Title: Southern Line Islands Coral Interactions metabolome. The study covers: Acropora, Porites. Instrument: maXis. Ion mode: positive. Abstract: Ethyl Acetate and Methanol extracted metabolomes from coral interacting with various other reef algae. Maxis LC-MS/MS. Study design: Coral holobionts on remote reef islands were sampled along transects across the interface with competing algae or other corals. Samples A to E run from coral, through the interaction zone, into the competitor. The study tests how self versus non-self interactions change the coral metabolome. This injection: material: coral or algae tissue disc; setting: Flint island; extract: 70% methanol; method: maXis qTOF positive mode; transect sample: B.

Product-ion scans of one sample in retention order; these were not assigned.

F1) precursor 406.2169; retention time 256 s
133.087 [154]; 134.103 [160]; 144.071 [225]; 164.111 [173]; 236.990 [177]; 242.076 [147]
255.948 [157]; 301.144 [307]; 302.149 [150]; 321.389 [170]; 339.225 [157]; 359.386 [160]
360.916 [180]; 369.700 [219]; 372.196 [150]; 373.976 [170]; 404.190 [167]; 406.217 [1000]

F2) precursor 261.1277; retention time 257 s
116.882 [606]; 144.947 [558]; 154.938 [836]; 155.057 [639]; 162.940 [803]; 167.095 [754]
181.072 [803]; 181.106 [672]; 196.942 [574]; 201.937 [705]; 230.929 [738]; 234.954 [721]
236.932 [754]; 236.996 [738]; 244.933 [1000]; 248.947 [590]; 259.123 [590]; 261.127 [558]

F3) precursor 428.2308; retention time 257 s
133.049 [126]; 140.142 [112]; 144.073 [123]; 146.092 [115]; 177.109 [145]; 228.145 [115]
247.135 [128]; 270.901 [112]; 292.924 [126]; 301.091 [131]; 317.171 [145]; 317.203 [148]
329.868 [158]; 357.408 [120]; 364.901 [120]; 379.884 [120]; 426.219 [112]; 428.229 [1000]

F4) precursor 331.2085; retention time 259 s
136.077 [228]; 138.999 [259]; 150.086 [164]; 160.115 [265]; 165.089 [206]; 171.021 [206]
198.900 [201]; 205.007 [180]; 206.131 [201]; 208.205 [228]; 222.166 [164]; 240.916 [196]
273.157 [143]; 280.902 [159]; 291.910 [265]; 294.685 [185]; 329.199 [291]; 331.208 [1000]

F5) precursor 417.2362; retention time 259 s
214.004 [567]; 218.011 [667]; 251.946 [783]; 253.141 [633]; 300.846 [717]; 305.139 [667]
349.933 [550]; 350.894 [717]; 359.379 [833]; 359.896 [933]; 360.950 [817]; 362.370 [583]
365.784 [1000]; 372.872 [550]; 377.390 [717]; 401.877 [683]; 402.348 [567]; 407.844 [633]

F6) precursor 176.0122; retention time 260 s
96.993 [265]; 105.066 [368]; 115.967 [382]; 116.929 [250]; 120.950 [316]; 120.971 [331]
130.014 [353]; 133.928 [250]; 133.979 [294]; 134.940 [1000]; 138.950 [287]; 143.959 [397]
152.953 [287]; 156.958 [529]; 156.984 [272]; 157.963 [265]; 158.957 [250]; 168.968 [257]

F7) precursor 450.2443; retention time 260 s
182.118 [128]; 267.095 [134]; 286.130 [152]; 286.187 [152]; 295.163 [155]; 332.869 [143]
339.794 [134]; 348.969 [158]; 352.151 [137]; 355.908 [149]; 361.434 [149]; 368.870 [190]
374.045 [190]; 407.120 [131]; 408.833 [131]; 432.844 [149]; 447.725 [182]; 450.241 [1000]

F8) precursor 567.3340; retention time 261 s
133.022 [243]; 134.943 [226]; 140.144 [169]; 164.920 [220]; 242.882 [192]; 279.093 [175]
284.879 [249]; 320.893 [192]; 362.343 [153]; 371.850 [271]; 396.821 [282]; 399.963 [271]
403.838 [192]; 434.121 [249]; 495.832 [175]; 503.150 [198]; 562.238 [153]; 567.338 [1000]

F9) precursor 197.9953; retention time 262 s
86.075 [284]; 89.944 [277]; 105.101 [297]; 122.949 [331]; 123.036 [365]; 137.978 [250]
138.951 [1000]; 140.957 [297]; 156.966 [344]; 156.972 [817]; 158.966 [338]; 162.973 [385]
169.072 [419]; 171.097 [270]; 172.995 [263]; 174.927 [351]; 174.976 [351]; 192.977 [318]

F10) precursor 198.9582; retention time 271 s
87.935 [298]; 106.997 [298]; 110.059 [364]; 116.935 [314]; 119.962 [306]; 120.950 [926]
122.947 [364]; 138.951 [1000]; 140.943 [322]; 152.041 [347]; 156.963 [917]; 157.963 [347]
158.845 [306]; 158.969 [744]; 174.937 [314]; 174.970 [554]; 176.973 [331]; 193.973 [372]

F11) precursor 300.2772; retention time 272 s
125.059 [358]; 140.095 [358]; 140.142 [1000]; 141.142 [477]; 154.191 [344]; 182.967 [318]
185.114 [305]; 193.045 [298]; 202.935 [331]; 209.149 [537]; 212.052 [318]; 215.897 [318]
231.086 [391]; 247.933 [358]; 254.924 [338]; 259.142 [344]; 263.733 [940]; 280.885 [311]

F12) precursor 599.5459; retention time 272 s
140.139 [421]; 375.871 [298]; 377.134 [364]; 392.073 [438]; 398.754 [331]; 404.854 [273]
433.445 [339]; 439.829 [364]; 471.314 [273]; 472.992 [430]; 487.432 [355]; 488.427 [446]
490.791 [314]; 497.788 [339]; 501.807 [413]; 565.267 [289]; 587.081 [322]; 599.544 [1000]

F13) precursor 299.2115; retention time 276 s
106.072 [228]; 166.078 [289]; 171.000 [250]; 184.111 [400]; 185.118 [528]; 186.122 [422]
198.124 [456]; 206.923 [289]; 209.900 [233]; 211.906 [261]; 212.137 [433]; 214.096 [261]
215.062 [267]; 223.146 [261]; 227.157 [250]; 254.189 [400]; 282.218 [344]; 299.209 [1000]

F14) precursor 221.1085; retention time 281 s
97.970 [359]; 116.931 [1000]; 132.900 [282]; 136.986 [267]; 152.948 [328]; 154.941 [160]
163.121 [221]; 176.981 [496]; 179.068 [282]; 195.957 [46]; 199.976 [282]; 210.893 [290]
219.003 [237]

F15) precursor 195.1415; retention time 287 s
95.062 [444]; 109.072 [426]; 116.927 [361]; 117.067 [398]; 122.075 [731]; 127.062 [380]
130.998 [417]; 134.105 [481]; 137.091 [407]; 139.025 [370]; 148.076 [435]; 163.037 [713]
168.917 [500]; 174.973 [1000]; 176.989 [352]; 178.002 [546]; 178.119 [454]; 192.142 [472]

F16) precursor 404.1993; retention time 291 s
101.013 [212]; 127.036 [183]; 133.084 [232]; 148.083 [191]; 159.101 [195]; 177.052 [191]
206.048 [187]; 216.142 [191]; 217.147 [224]; 221.122 [191]; 273.105 [295]; 296.933 [208]
301.136 [1000]; 306.043 [232]; 330.939 [187]; 356.403 [208]; 358.047 [232]; 401.924 [195]

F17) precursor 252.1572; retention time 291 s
122.096 [648]; 134.094 [761]; 137.035 [761]; 158.980 [718]; 160.026 [676]; 160.911 [605]
164.981 [620]; 167.074 [634]; 174.033 [648]; 175.000 [648]; 197.079 [747]; 198.934 [972]
200.035 [620]; 210.082 [620]; 216.923 [986]; 235.949 [1000]; 237.069 [578]; 239.934 [634]

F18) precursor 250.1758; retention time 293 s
92.055 [377]; 120.079 [406]; 121.063 [538]; 122.092 [358]; 130.074 [490]; 135.066 [425]
136.981 [481]; 139.043 [547]; 140.144 [453]; 142.021 [509]; 151.048 [406]; 161.096 [557]
163.143 [528]; 165.924 [443]; 190.927 [387]; 198.080 [415]; 198.933 [1000]; 205.089 [472]

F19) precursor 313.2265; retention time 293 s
122.055 [139]; 148.093 [116]; 156.050 [128]; 184.107 [212]; 185.120 [130]; 192.001 [145]
198.127 [203]; 209.119 [119]; 212.146 [113]; 227.778 [139]; 229.132 [212]; 242.144 [142]
260.927 [139]; 268.203 [316]; 270.207 [142]; 270.947 [133]; 276.903 [165]; 313.225 [1000]

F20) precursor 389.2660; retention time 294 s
98.060 [319]; 105.070 [304]; 130.047 [297]; 145.100 [326]; 154.933 [341]; 205.134 [398]
218.108 [362]; 232.134 [341]; 260.196 [1000]; 260.220 [362]; 277.111 [333]; 282.883 [319]
300.898 [355]; 328.904 [406]; 340.954 [326]; 344.256 [449]; 347.891 [297]; 369.887 [355]

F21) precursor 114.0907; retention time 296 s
86.937 [94]; 99.064 [291]; 114.092 [1000]

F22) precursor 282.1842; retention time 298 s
111.079 [246]; 132.076 [339]; 157.014 [216]; 157.064 [240]; 178.911 [211]; 180.117 [228]
183.116 [193]; 184.111 [1000]; 185.121 [281]; 195.111 [193]; 196.998 [269]; 197.955 [257]
207.872 [251]; 212.143 [234]; 228.139 [240]; 234.926 [193]; 247.038 [216]; 257.067 [251]

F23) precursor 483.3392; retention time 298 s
109.101 [376]; 135.117 [352]; 143.093 [464]; 147.924 [336]; 158.083 [440]; 178.941 [344]
184.111 [416]; 194.920 [376]; 200.110 [344]; 206.114 [368]; 236.846 [368]; 241.160 [424]
331.882 [352]; 337.248 [1000]; 345.360 [336]; 410.838 [360]; 412.280 [656]; 413.273 [744]

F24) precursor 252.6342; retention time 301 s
113.988 [360]; 124.999 [406]; 134.057 [459]; 137.093 [360]; 140.055 [297]; 140.073 [396]
154.075 [432]; 156.006 [315]; 187.153 [315]; 196.903 [432]; 199.234 [514]; 211.941 [396]
216.945 [496]; 224.909 [496]; 232.953 [406]; 234.950 [1000]; 240.144 [522]; 251.071 [369]

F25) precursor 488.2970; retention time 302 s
140.137 [39]; 178.124 [45]; 227.148 [35]; 228.144 [36]; 246.121 [63]; 297.894 [38]
320.244 [40]; 320.896 [40]; 378.403 [40]; 381.834 [52]; 383.446 [37]; 413.267 [54]
419.217 [49]; 428.835 [44]; 446.873 [60]; 470.284 [138]; 471.289 [63]; 488.297 [1000]

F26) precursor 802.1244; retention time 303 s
228.097 [402]; 372.975 [424]; 407.003 [641]; 445.992 [489]; 446.025 [402]; 447.007 [489]
448.029 [543]; 579.342 [467]; 598.873 [457]; 606.428 [413]; 614.750 [609]; 628.182 [457]
719.148 [467]; 722.170 [543]; 723.164 [500]; 724.169 [1000]; 753.218 [435]; 767.009 [467]

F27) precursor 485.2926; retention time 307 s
115.077 [400]; 117.091 [400]; 170.199 [520]; 205.132 [408]; 235.158 [368]; 293.230 [360]
299.174 [432]; 320.241 [408]; 330.672 [416]; 337.250 [560]; 338.249 [888]; 396.828 [384]
406.201 [368]; 412.280 [880]; 413.293 [552]; 430.296 [1000]; 448.311 [376]; 466.311 [528]

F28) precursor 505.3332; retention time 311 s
140.087 [57]; 149.093 [68]; 175.085 [63]; 245.017 [52]; 246.731 [69]; 261.139 [56]
313.343 [80]; 370.668 [87]; 371.359 [64]; 374.418 [57]; 382.663 [84]; 391.127 [57]
395.845 [67]; 397.249 [59]; 442.266 [60]; 466.155 [60]; 503.368 [77]; 505.333 [1000]

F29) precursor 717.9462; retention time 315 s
195.091 [197]; 316.189 [228]; 331.182 [184]; 412.280 [338]; 413.285 [193]; 430.294 [1000]
431.286 [465]; 448.302 [667]; 449.306 [316]; 466.316 [627]; 467.309 [342]; 467.320 [404]
485.293 [404]; 488.288 [232]; 488.317 [307]; 504.261 [360]; 523.185 [211]; 589.267 [175]

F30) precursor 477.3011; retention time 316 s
159.111 [284]; 164.215 [278]; 278.179 [290]; 301.156 [295]; 337.249 [722]; 353.691 [273]
364.079 [290]; 391.213 [250]; 412.283 [1000]; 420.072 [284]; 424.263 [733]; 430.209 [278]
430.282 [386]; 432.262 [352]; 441.290 [278]; 442.282 [250]; 446.095 [290]; 471.280 [290]
